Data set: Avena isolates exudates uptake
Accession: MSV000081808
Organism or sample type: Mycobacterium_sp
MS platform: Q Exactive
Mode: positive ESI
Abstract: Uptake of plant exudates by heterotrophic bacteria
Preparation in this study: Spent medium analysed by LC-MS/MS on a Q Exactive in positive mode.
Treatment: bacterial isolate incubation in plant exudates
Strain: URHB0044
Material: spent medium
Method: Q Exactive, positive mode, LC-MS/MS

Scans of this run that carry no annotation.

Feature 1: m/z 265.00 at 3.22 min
109.0290,464
223.9784,3472
234.0894,326
241.9884,10000
256.0038,3327

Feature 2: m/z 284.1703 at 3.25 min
73.0295,900
89.0605,812
99.0449,10000
114.9624,825
117.0556,2568
133.0868,605
146.1404,385
161.0814,1884
218.2516,444
249.1339,3682
267.1450,2581

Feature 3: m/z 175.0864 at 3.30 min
84.0454,309
87.0450,1079
94.0659,413
98.9849,2861
114.0553,326
130.0656,3811
132.0451,5420
146.0600,408
157.0768,2732
158.0607,10000
159.0645,438
175.0874,5342

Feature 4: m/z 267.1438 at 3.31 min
73.0295,2101
89.0607,892
98.9849,430
99.0449,10000
103.0399,1003
117.0554,1830
161.0813,1223

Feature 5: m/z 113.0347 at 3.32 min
69.0345,213
69.0708,156
70.0298,2856
95.0247,196
95.0612,403
96.0088,1796
96.0817,168
113.0353,10000

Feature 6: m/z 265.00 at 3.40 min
109.0288,654
127.0399,344
223.9777,4304
241.9883,10000
256.0040,3211

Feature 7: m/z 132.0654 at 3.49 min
60.0455,10000
68.0505,393
72.0453,815
73.0295,1087
86.0611,734
91.0552,388
105.0707,405
114.0558,830
114.0922,411
132.0661,3325

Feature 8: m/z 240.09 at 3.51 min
60.0456,1550
73.0295,920
89.0606,1378
104.0352,984
107.0498,1020
157.1705,2055
165.0554,554
222.0777,1816
240.0886,10000

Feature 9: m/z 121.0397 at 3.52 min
93.0457,2407
93.0708,512
95.0499,562
107.1426,127
121.0403,10000

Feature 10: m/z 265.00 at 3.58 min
88.0487,359
134.0609,387
142.8380,310
223.9775,3815
241.9885,10000
256.0033,2713

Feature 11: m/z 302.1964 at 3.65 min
62.0612,382
102.0922,5225
123.1176,1283
302.1974,10000

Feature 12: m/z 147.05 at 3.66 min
61.0407,3667
64.9150,400
69.0450,371
78.0401,343
87.0199,10000
87.0451,2050
97.1171,444
103.0397,464
104.0464,3652
112.1190,395
119.0497,544
123.9650,4719
130.0254,7661

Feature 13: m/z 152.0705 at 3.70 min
58.0662,1411
59.0741,1382
134.0607,10000
135.0646,307
152.0711,7319

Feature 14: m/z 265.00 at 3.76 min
134.0607,1066
223.9778,4987
241.9882,10000
256.0033,2846

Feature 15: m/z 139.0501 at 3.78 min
83.0865,329
93.0456,392
95.0613,312
121.0404,10000
139.0508,4624

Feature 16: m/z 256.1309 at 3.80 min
156.1390,1048
174.1497,10000
175.1531,586
256.1320,3257

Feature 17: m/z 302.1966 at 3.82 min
62.0612,365
102.0922,5894
103.0958,206
123.1176,1283
128.1075,183
302.1974,10000

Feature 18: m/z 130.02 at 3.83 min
69.9934,1642
87.0199,10000
88.0768,312

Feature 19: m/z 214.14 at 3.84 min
74.0976,124
88.0767,342
179.1178,88
197.1292,2539
214.1423,10000

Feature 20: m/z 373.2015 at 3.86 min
145.1019,886
189.0910,809
201.1273,712
207.1016,850
291.1756,688
295.1712,663
309.1839,676
311.1666,841
319.1697,906
327.1973,806
337.1814,3105
355.1923,10000
356.1965,768
373.1999,8770

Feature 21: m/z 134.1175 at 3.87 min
56.0506,379
74.0612,2678
91.0552,662
98.0973,10000
106.0660,1167
116.1080,2944
134.1182,5010

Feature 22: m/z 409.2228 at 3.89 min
95.0499,734
99.0456,585
129.0551,750
171.0655,735
175.1488,1183
201.1287,1157
203.1445,1946
227.1441,593
337.1829,1790
355.1928,4426
356.2024,609
373.2025,4504
391.2141,5117
409.2252,10000

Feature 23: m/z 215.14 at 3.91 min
74.0975,627
76.0768,5962
116.1078,10000
123.1176,463
160.1341,533
197.1294,7764
198.1327,448
215.1422,2185

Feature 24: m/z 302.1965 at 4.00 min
62.0612,406
102.0922,5601
103.0955,194
123.1176,1310
128.1079,198
302.1973,10000

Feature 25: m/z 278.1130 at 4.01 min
57.0710,629
149.0240,3840
156.1385,711
174.1496,10000
214.1421,1969
278.1140,5610

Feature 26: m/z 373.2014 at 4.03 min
95.0866,556
145.1019,1965
201.1281,480
207.1024,919
257.1180,1004
277.1585,592
309.1843,1721
311.1670,709
327.1962,1738
337.1813,3792
355.1511,721
355.1915,10000
356.1928,620
373.2004,8208

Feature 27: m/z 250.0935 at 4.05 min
98.9851,3418
135.0558,882
137.0468,366
223.9777,321
232.0841,9648
241.9891,1478
250.0946,10000

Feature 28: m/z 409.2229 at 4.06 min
129.0555,727
153.0551,537
159.1181,633
171.0668,488
175.1496,604
201.1273,553
203.1446,706
309.1851,598
337.1801,1443
355.1925,2998
373.2033,3977
374.2058,509
391.2136,4502
409.2243,10000

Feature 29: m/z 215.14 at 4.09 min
74.0974,637
76.0768,5424
116.1078,10000
197.1293,8110
198.1315,481
215.1424,1568

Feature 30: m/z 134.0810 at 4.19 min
56.0506,1512
74.0611,10000
88.0403,482
98.0974,563
102.0557,305
116.0714,414
134.0817,1270

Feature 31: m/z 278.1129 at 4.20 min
57.0711,341
149.0240,4785
156.1388,406
174.1496,10000
214.1424,2177
278.1139,6274

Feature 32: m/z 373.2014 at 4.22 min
58.9388,399
145.1015,859
155.8188,575
207.1028,988
257.1192,778
293.1544,695
295.1692,613
309.1865,1048
327.1953,2073
337.1817,3826
355.1922,10000
373.2007,7085

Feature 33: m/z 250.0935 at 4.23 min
98.9851,3472
135.0559,316
223.9791,421
232.0839,9551
241.9881,1906
250.0946,10000

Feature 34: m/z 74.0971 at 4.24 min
56.0506,2747
74.0975,10000

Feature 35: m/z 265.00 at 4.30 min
223.9776,4158
241.9884,10000
256.0045,2834

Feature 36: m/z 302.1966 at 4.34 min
62.0612,312
102.0922,5181
123.1176,1337
128.1077,167
202.1086,220
302.1975,10000

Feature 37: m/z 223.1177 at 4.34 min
60.0454,344
73.0296,456
89.0607,487
99.0450,10000
103.0403,1057
149.0240,371
164.0575,621
178.0516,361
192.0532,384
205.1083,354

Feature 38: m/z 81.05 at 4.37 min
52.0193,400
54.0350,10000
65.9946,426
79.0551,388

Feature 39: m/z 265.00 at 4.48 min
70.0510,434
129.0666,951
129.8273,525
138.8662,450
223.9773,4471
241.9881,10000
256.0050,3617

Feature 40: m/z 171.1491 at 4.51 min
72.0455,2529
83.0866,506
89.0719,5493
171.1499,10000

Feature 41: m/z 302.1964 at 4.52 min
62.0612,277
102.0922,5737
103.0955,175
123.1175,1327
128.1077,197
302.1973,10000

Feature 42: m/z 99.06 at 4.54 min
81.0458,10000
82.0491,339
83.0866,376
99.0562,1106

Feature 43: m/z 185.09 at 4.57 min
102.0923,10000
103.0955,902
137.0717,443
167.0824,395
185.0929,9985

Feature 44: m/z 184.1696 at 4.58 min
102.0922,10000
184.1705,3196

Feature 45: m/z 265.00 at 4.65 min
212.8893,334
223.9778,4220
241.9885,10000
256.0041,4046

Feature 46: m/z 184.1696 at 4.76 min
102.0923,10000
184.1706,3591

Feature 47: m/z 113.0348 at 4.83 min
57.0710,143
69.0346,190
69.0710,133
70.0298,2957
79.0552,158
95.0250,400
95.0613,326
96.0089,1787
96.0818,117
113.0354,10000

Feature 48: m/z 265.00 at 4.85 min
115.9748,329
127.0399,382
152.1449,308
223.9774,4233
241.9887,10000
256.0042,4082

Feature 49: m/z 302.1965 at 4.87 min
62.0612,327
102.0922,5620
123.1176,1290
128.1077,185
302.1974,10000

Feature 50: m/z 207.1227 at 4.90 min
59.0503,2817
87.0450,10000
89.0607,9092
103.0763,1758
116.0536,1962
121.0867,3186
131.0709,3630
133.0866,4133

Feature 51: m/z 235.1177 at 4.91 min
59.0503,585
87.0451,3865
89.0608,3713
103.0399,10000
103.0766,363
121.0868,3035
131.0714,3337
133.0865,2888
144.9937,485
147.0661,323
207.1234,1382

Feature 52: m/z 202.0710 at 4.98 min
70.0299,10000
72.0454,389
98.0245,773
133.0505,305
166.0510,371
202.0715,3013

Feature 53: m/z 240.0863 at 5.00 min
60.0456,342
71.0137,168
73.0294,978
89.0606,770
91.0555,202
119.0500,583
121.0290,340
147.0445,285
165.0553,2419
168.0698,579
204.0662,550
221.0686,215
222.0769,4089
240.0884,10000

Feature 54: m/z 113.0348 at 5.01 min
70.0298,3262
95.0250,262
96.0089,1871
113.0353,10000

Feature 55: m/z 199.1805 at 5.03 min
58.0663,1611
69.0709,1234
74.0975,10000
100.0766,2930
111.1177,1945
123.1175,834
130.0505,341
142.0869,563
199.1814,6377

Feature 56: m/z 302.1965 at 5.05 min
62.0612,346
102.0922,5464
123.1176,1349
302.1974,10000

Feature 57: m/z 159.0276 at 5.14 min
71.0502,721
89.0357,284
100.0761,415
112.0762,286
141.0664,616
159.0283,10000

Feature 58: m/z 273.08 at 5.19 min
58.0664,433
116.9204,384
123.1180,376
137.0464,10000
137.8977,391
186.9928,421
195.0135,347
212.9147,358

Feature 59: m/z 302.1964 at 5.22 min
62.0611,354
81.0708,170
102.0922,5503
123.1175,1418
128.1075,168
302.1973,10000

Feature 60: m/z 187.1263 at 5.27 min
83.0866,1677
88.0225,10000
103.0953,641
123.0924,348
140.0707,341
169.0800,5215
170.0819,680
187.1271,9497

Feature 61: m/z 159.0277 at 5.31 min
71.0504,450
97.0770,460
100.0769,306
119.0355,212
141.0668,318
159.0285,10000

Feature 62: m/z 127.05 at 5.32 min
83.0613,5845
108.0564,4403
109.0405,10000
127.0509,9270

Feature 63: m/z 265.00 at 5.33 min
148.0490,1775
223.9781,3164
241.9888,10000
256.0040,3159

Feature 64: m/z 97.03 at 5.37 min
53.0034,1333
55.0553,137
69.0346,3579
70.0664,236
97.0293,10000

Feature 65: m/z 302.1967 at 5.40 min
62.0612,375
102.0922,5791
123.1175,1220
302.1974,10000

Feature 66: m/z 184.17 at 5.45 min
86.0975,362
102.0922,6919
104.1078,10000
105.1111,448
128.1076,946
184.1703,2355

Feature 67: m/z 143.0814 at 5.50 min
56.0506,169
60.0456,684
68.0503,129
70.0661,191
72.0454,1368
83.0611,136
83.0866,516
97.0293,331
97.0657,185
98.0608,167
99.0565,755
125.0718,365
126.0794,359
143.0822,10000

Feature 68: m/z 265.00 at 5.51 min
223.9778,4280
241.9885,10000
256.0041,3240

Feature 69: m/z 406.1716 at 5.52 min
57.0347,1841
69.0346,2047
73.0295,7524
85.0293,3511
97.0293,5039
115.0398,10000
127.0396,2444
133.0503,1904
145.0501,5420
150.0773,2036
180.0870,943
259.0817,1505
295.1029,2942
406.1705,915

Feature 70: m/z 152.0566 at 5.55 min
58.0663,365
59.0741,430
89.0606,74
110.0360,162
111.0452,65
124.0764,73
125.0601,94
128.0463,156
134.0607,2166
135.0310,206
152.0578,10000

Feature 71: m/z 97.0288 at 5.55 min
53.0033,1295
55.0190,128
55.0554,205
67.0553,115
69.0346,3323
69.0707,115
79.0553,135
97.0293,10000

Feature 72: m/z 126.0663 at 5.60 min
53.0397,69
69.0346,156
70.0297,180
81.0344,192
81.0458,195
83.0615,364
84.0454,1267
97.0294,77
108.0565,184
109.0290,164
109.0406,525
109.0767,281
111.0214,216
126.0669,10000

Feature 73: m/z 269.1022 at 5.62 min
57.0346,411
75.0450,916
136.0622,999
145.0291,1307
167.0275,353
177.0555,10000
178.0594,453
195.0520,1093
195.0674,1667
211.0719,354
215.0723,301

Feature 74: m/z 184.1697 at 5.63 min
72.0455,1058
102.0922,10000
104.1079,1881
128.1077,9873
129.1110,377
184.1705,4600

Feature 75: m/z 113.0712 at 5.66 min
68.0506,1047
70.0298,1809
95.0613,10000
96.0089,974
96.0644,328
113.0717,6265

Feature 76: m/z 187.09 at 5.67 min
83.0865,482
87.0271,408
88.0225,3728
100.0764,415
121.0767,506
123.0924,716
128.0536,887
140.0714,923
169.0802,10000
170.0827,426
187.0908,1650

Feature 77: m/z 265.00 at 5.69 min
223.9778,3972
241.9885,10000
256.0041,2959

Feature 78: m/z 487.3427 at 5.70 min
95.0868,692
107.0865,302
121.1021,307
187.1494,352
205.1598,706
223.1707,651
231.1395,335
245.1548,397
249.1862,682
307.2278,904
315.2334,350
451.3237,1487
469.3321,2450
487.3442,10000

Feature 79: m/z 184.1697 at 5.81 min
72.0454,938
102.0922,3928
128.1077,10000
129.1112,411
184.1703,2341

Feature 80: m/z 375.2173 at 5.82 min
121.1023,339
129.0553,290
145.1015,300
147.1176,356
173.1328,315
191.1446,324
203.1450,429
231.1395,865
311.2033,290
327.1973,415
339.1970,1276
345.2071,293
357.2067,4019
375.2184,10000

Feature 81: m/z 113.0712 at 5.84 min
67.0552,394
68.0505,2139
70.0298,2499
95.0613,10000
96.0089,1238
113.0717,5918

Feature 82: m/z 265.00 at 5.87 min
223.9776,4272
241.9883,10000
256.0039,2795

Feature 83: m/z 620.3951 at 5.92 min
134.0607,8506
151.0637,321
152.0712,10000
153.0750,447
205.1589,520
620.3966,4062

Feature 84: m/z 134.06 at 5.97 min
55.0190,510
57.0346,767
69.0345,577
73.0295,916
74.0611,992
79.0552,1364
85.0295,404
91.0552,1797
93.0708,828
105.0706,317
106.0659,3174
107.0861,421
116.0502,884
134.0607,10000

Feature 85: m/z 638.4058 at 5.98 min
134.0606,8066
152.0712,10000
153.0749,373
205.1594,324
638.4075,4429

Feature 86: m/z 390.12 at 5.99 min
57.0710,330
71.0866,785
105.0343,7876
115.0396,301
136.0398,4829
149.0239,3452
167.0344,1100
237.0755,601
240.0663,1335
258.0772,363
268.0825,10000
269.0861,779
372.1080,402
390.1167,1146

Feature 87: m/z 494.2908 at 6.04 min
134.0606,7593
152.0712,10000
153.0748,321
325.2170,414
494.2923,5488

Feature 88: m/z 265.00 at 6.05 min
134.0605,621
223.9777,4294
241.9883,10000
256.0039,3187

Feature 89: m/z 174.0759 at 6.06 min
57.0346,851
61.0295,656
69.0344,426
84.0453,10000
85.0293,1802
91.0397,770
96.0451,511
97.0293,346
98.9849,909
114.0557,729
115.0396,1289
126.0554,376
156.0661,980
174.0767,6245

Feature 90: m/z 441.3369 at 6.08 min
95.0865,622
145.1020,638
173.1330,788
175.1485,1070
185.1332,1088
187.1488,1376
199.1488,2042
203.1437,2700
205.1595,1934
223.1699,1678
405.3172,946
423.3276,6079
424.3288,1050
441.3380,10000

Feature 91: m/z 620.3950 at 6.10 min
134.0606,9028
152.0712,10000
153.0745,326
205.1594,515
620.3967,3748
